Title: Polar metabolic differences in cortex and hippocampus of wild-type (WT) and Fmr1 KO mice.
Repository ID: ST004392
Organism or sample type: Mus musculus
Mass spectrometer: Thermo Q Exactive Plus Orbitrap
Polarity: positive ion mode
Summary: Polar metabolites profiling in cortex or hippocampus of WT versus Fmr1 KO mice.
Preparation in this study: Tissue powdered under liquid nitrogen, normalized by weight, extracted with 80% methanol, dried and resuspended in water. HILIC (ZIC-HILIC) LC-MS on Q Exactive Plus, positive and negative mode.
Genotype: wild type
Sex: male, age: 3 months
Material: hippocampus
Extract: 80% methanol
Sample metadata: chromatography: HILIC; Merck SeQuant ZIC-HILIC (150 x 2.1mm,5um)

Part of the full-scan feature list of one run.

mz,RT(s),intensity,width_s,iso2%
304.248,119,6.2e5,14,-
530.529,119,6.2e5,18,-
319.226,119,4.0e5,14,-
267.180,119,2.7e5,11,-
122.105,119,2.0e5,16,-
145.101,119,1.7e5,24,-
180.175,120,1.0e6,9,-
223.154,120,7.8e5,9,-
208.169,120,6.9e5,10,-
163.148,120,4.5e5,11,-
193.143,120,4.3e5,9,-
181.159,120,4.1e5,14,-
305.152,120,4.0e5,9,-
343.295,120,3.8e5,16,-
337.237,120,3.5e5,20,-
227.164,120,3.0e5,10,-
216.196,120,2.8e5,13,-
684.272,120,2.4e5,6,-
173.132,120,2.2e5,17,-
300.290,120,2.1e5,45,-
132.102,120,2.1e5,30,-
189.164,120,1.7e5,7,-
129.055,120,1.7e5,65,-
79.055,120,1.6e5,11,-
353.232,121,6.7e5,9,-
327.201,121,5.0e5,7,-
306.264,121,4.5e5,10,-
316.248,121,3.9e5,10,-
526.258,121,3.6e5,7,-
124.112,121,2.7e5,11,-
253.164,121,2.7e5,11,-
299.314,121,2.4e5,16,-
302.232,121,2.3e5,24,-
243.206,121,2.2e5,7,-
181.086,121,2.0e5,23,-
313.329,121,1.8e5,21,-
187.096,121,1.8e5,36,-
394.222,121,1.8e5,6,-
492.323,121,1.7e5,30,-
380.255,121,1.4e5,16,-
